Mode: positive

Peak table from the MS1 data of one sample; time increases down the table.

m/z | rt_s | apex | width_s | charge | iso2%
252.870 | 830 | 3.0e0 | 4 | - | -
140.995 | 830 | 3.5e1 | 4 | - | -
284.919 | 831 | 1.9e1 | 3 | - | -
142.989 | 831 | 1.8e1 | 4 | - | -
715.216 | 831 | 7.1e0 | 4 | - | -
109.520 | 832 | 5.8e0 | 8 | - | -
241.888 | 832 | 2.3e1 | 4 | - | -
156.989 | 833 | 1.0e1 | 7 | - | -
101.972 | 833 | 4.1e0 | 7 | - | -
141.986 | 833 | 3.9e1 | 8 | - | -
161.978 | 833 | 9.1e0 | 2 | - | -
145.958 | 834 | 2.4e1 | 11 | - | -
142.996 | 834 | 2.2e1 | 5 | - | -
146.980 | 834 | 8.1e0 | 4 | - | -
241.892 | 834 | 2.5e1 | 6 | - | -
113.967 | 834 | 1.8e1 | 9 | - | -
182.968 | 835 | 3.7e1 | 8 | 1 | -
188.978 | 835 | 7.1e0 | 3 | - | -
115.970 | 835 | 2.3e1 | 10 | - | -
540.542 | 835 | 5.1e0 | 3 | - | -
112.610 | 835 | 3.0e0 | 4 | - | -
746.550 | 836 | 7.1e0 | 4 | - | -
160.985 | 836 | 5.1e0 | 3 | - | -
158.966 | 836 | 2.3e1 | 10 | - | -
110.523 | 836 | 6.1e0 | 6 | - | -
284.924 | 837 | 2.8e1 | 7 | - | -
217.119 | 837 | 3.0e0 | 6 | - | -
113.516 | 838 | 6.3e0 | 6 | - | -
195.992 | 838 | 4.1e0 | 3 | - | -
145.964 | 838 | 2.4e1 | 5 | - | -
140.958 | 838 | 9.5e0 | 9 | - | -
421.355 | 838 | 5.1e0 | 5 | - | -
158.960 | 839 | 2.1e1 | 5 | - | -
284.918 | 839 | 2.4e1 | 5 | - | -
102.131 | 839 | 1.0e1 | 8 | - | -
141.000 | 840 | 4.0e1 | 14 | - | -
156.995 | 840 | 9.1e0 | 3 | - | -
101.508 | 840 | 1.5e1 | 5 | - | -
154.963 | 841 | 1.0e1 | 4 | - | -
619.443 | 841 | 9.1e0 | 6 | - | -
111.484 | 841 | 3.0e0 | 3 | - | -
615.485 | 841 | 5.1e0 | 4 | - | -
102.509 | 842 | 5.1e0 | 4 | - | -
128.030 | 842 | 4.1e0 | 4 | - | -
101.015 | 843 | 1.0e1 | 9 | - | -
313.918 | 843 | 9.1e0 | 4 | - | -
167.989 | 843 | 5.1e0 | 3 | - | -
113.972 | 843 | 1.4e1 | 4 | - | -
128.957 | 843 | 5.1e0 | 5 | - | -
182.971 | 844 | 3.6e1 | 13 | - | -
658.537 | 844 | 1.0e1 | 4 | - | -
554.462 | 844 | 7.1e0 | 6 | - | -
291.895 | 845 | 7.1e0 | 5 | - | -
145.960 | 845 | 1.9e1 | 8 | - | -
138.981 | 845 | 1.4e1 | 5 | - | -
137.965 | 845 | 9.1e0 | 3 | - | -
672.616 | 845 | 3.0e0 | 4 | - | -
541.205 | 846 | 8.1e0 | 4 | - | -
256.917 | 846 | 8.1e0 | 4 | - | -
575.419 | 846 | 7.1e0 | 5 | - | -
115.966 | 846 | 2.7e1 | 11 | - | -
531.389 | 846 | 9.6e0 | 4 | - | -
100.014 | 847 | 2.0e1 | 28 | - | -
185.992 | 847 | 9.1e0 | 2 | - | -
244.880 | 847 | 8.1e0 | 5 | - | -
592.598 | 847 | 6.1e0 | 5 | - | -
751.531 | 847 | 9.2e0 | 8 | - | -
153.959 | 847 | 8.1e0 | 7 | - | -
391.320 | 847 | 4.1e0 | 5 | - | -
158.963 | 848 | 2.0e1 | 6 | - | -
100.956 | 848 | 7.1e0 | 4 | - | -
746.560 | 848 | 1.1e1 | 7 | - | -
703.559 | 848 | 9.1e0 | 5 | - | -
183.966 | 848 | 8.1e0 | 8 | - | -
101.966 | 848 | 6.1e0 | 9 | - | -
149.026 | 849 | 1.3e1 | 3 | - | -
117.965 | 850 | 1.4e1 | 6 | - | -
101.013 | 850 | 1.2e1 | 5 | - | -
639.164 | 851 | 1.2e1 | 5 | - | -
180.000 | 851 | 3.0e0 | 5 | - | -
141.000 | 851 | 3.6e1 | 8 | - | -
241.892 | 852 | 2.4e1 | 4 | - | -
186.982 | 852 | 3.4e1 | 10 | - | -
145.960 | 852 | 2.1e1 | 6 | - | -
102.507 | 853 | 4.1e0 | 4 | - | -
284.919 | 853 | 2.4e1 | 7 | - | -
245.889 | 854 | 2.5e1 | 8 | - | -
138.976 | 854 | 1.2e1 | 5 | - | -
140.959 | 854 | 9.3e0 | 6 | - | -
185.997 | 854 | 8.1e0 | 4 | - | -
541.205 | 854 | 2.2e1 | 6 | - | -
282.922 | 854 | 8.4e0 | 5 | - | -
270.100 | 855 | 2.7e1 | 11 | - | -
531.400 | 855 | 1.6e1 | 7 | - | -
646.631 | 855 | 5.1e0 | 3 | - | -
438.408 | 855 | 5.1e0 | 4 | - | -
442.431 | 855 | 3.0e0 | 5 | - | -
311.264 | 855 | 3.9e1 | 6 | 1 | -
141.959 | 855 | 2.5e1 | 6 | - | -
100.011 | 855 | 1.9e1 | 6 | - | -
165.992 | 856 | 1.4e1 | 5 | - | -
685.146 | 856 | 6.1e0 | 5 | - | -
480.468 | 856 | 6.1e0 | 4 | - | -
532.396 | 856 | 6.1e0 | 5 | - | -
505.262 | 856 | 3.2e1 | 12 | 1 | -
466.430 | 856 | 1.1e1 | 6 | - | -
128.953 | 856 | 4.1e0 | 3 | - | -
112.520 | 857 | 3.7e1 | 47 | - | -
483.266 | 857 | 1.3e1 | 5 | - | -
160.982 | 857 | 7.1e0 | 4 | - | -
101.072 | 857 | 2.0e1 | 4 | - | -
101.967 | 857 | 6.1e0 | 3 | - | -
145.956 | 858 | 1.9e1 | 5 | - | -
338.342 | 858 | 9.1e0 | 6 | - | -
161.979 | 858 | 6.1e0 | 5 | - | -
103.962 | 859 | 6.1e0 | 5 | - | -
178.994 | 859 | 6.1e0 | 5 | - | -
223.999 | 859 | 2.2e1 | 9 | - | -
113.970 | 859 | 1.5e1 | 5 | - | -
101.011 | 859 | 9.2e0 | 5 | - | -
163.996 | 859 | 4.1e0 | 4 | - | -
115.966 | 860 | 1.8e1 | 6 | - | -
138.973 | 860 | 9.1e0 | 3 | - | -
114.020 | 860 | 7.5e0 | 3 | - | -
466.274 | 860 | 3.2e1 | 10 | - | -
270.104 | 860 | 2.2e1 | 6 | - | -
241.895 | 860 | 1.7e1 | 4 | - | -
101.512 | 860 | 1.0e1 | 4 | - | -
594.587 | 860 | 5.1e0 | 4 | - | -
539.198 | 861 | 3.5e1 | 11 | - | -
102.133 | 861 | 1.2e1 | 6 | - | -
552.544 | 862 | 9.1e0 | 5 | - | -
478.435 | 862 | 6.1e0 | 5 | - | -
453.783 | 862 | 4.1e0 | 3 | - | -
142.991 | 863 | 2.4e1 | 7 | - | -
165.994 | 863 | 2.0e1 | 5 | - | -
466.414 | 863 | 1.4e1 | 2 | - | -
505.255 | 863 | 2.7e1 | 7 | - | -
117.966 | 863 | 1.3e1 | 7 | - | -
100.963 | 863 | 7.1e0 | 6 | - | -
536.522 | 863 | 5.1e0 | 6 | - | -
182.971 | 864 | 3.6e1 | 4 | - | -
540.202 | 864 | 9.1e0 | 4 | - | -
111.482 | 864 | 3.0e0 | 4 | - | -
311.264 | 864 | 3.3e1 | 9 | - | -
110.024 | 864 | 2.1e1 | 3 | - | -
302.981 | 864 | 1.8e1 | 5 | - | -
506.473 | 864 | 7.1e0 | 3 | - | -
620.627 | 864 | 7.1e0 | 2 | - | -
138.980 | 865 | 1.1e1 | 3 | - | -
576.570 | 865 | 8.1e0 | 4 | - | -
160.981 | 865 | 7.1e0 | 5 | - | -
537.218 | 865 | 6.1e0 | 5 | - | -
246.889 | 865 | 9.2e0 | 6 | - | -
284.921 | 866 | 2.6e1 | 4 | - | -
101.074 | 866 | 2.0e1 | 3 | - | -
156.996 | 866 | 1.5e1 | 7 | - | -
302.987 | 866 | 1.3e1 | 7 | - | -
215.897 | 866 | 6.1e0 | 5 | - | -
624.637 | 866 | 5.1e0 | 7 | - | -
604.604 | 866 | 8.1e0 | 4 | - | -
207.024 | 866 | 7.3e0 | 9 | - | -
541.204 | 867 | 2.8e1 | 6 | - | -
142.997 | 867 | 1.9e1 | 5 | - | -
244.892 | 867 | 1.7e1 | 3 | - | -
113.965 | 867 | 1.0e1 | 5 | - | -
149.026 | 867 | 9.5e0 | 9 | - | -
117.957 | 868 | 6.4e0 | 2 | - | -
245.889 | 869 | 2.7e1 | 4 | - | -
270.597 | 869 | 1.2e1 | 4 | - | -
154.986 | 869 | 8.8e0 | 4 | - | -
641.144 | 869 | 8.1e0 | 3 | - | -
715.201 | 869 | 8.1e0 | 6 | - | -
188.979 | 869 | 7.0e0 | 4 | - | -
284.915 | 869 | 2.4e1 | 4 | - | -
114.018 | 869 | 7.7e0 | 7 | - | -
663.467 | 869 | 6.1e0 | 5 | - | -
563.562 | 870 | 4.1e0 | 3 | - | -
115.967 | 870 | 2.4e1 | 14 | - | -
290.611 | 870 | 1.1e1 | 5 | - | -
101.010 | 870 | 1.1e1 | 7 | - | -
580.581 | 870 | 1.0e1 | 4 | - | -
494.827 | 871 | 5.1e0 | 4 | - | -
245.881 | 872 | 2.2e1 | 5 | - | -
100.013 | 872 | 1.8e1 | 7 | - | -
466.266 | 873 | 2.6e1 | 7 | - | -
241.886 | 873 | 2.1e1 | 5 | - | -
543.201 | 873 | 1.0e1 | 4 | - | -
649.642 | 873 | 5.1e0 | 3 | - | -
165.997 | 873 | 2.1e1 | 3 | - | -
100.016 | 873 | 1.6e1 | 10 | - | -
604.601 | 873 | 1.1e1 | 4 | - | -
538.195 | 873 | 6.1e0 | 5 | - | -
622.645 | 874 | 6.1e0 | 5 | - | -
448.271 | 874 | 2.1e1 | 4 | - | -
138.984 | 874 | 1.1e1 | 4 | - | -
546.527 | 874 | 7.1e0 | 5 | - | -
110.023 | 875 | 1.6e1 | 2 | - | -
113.962 | 875 | 1.3e1 | 5 | - | -
506.487 | 875 | 9.1e0 | 8 | - | -
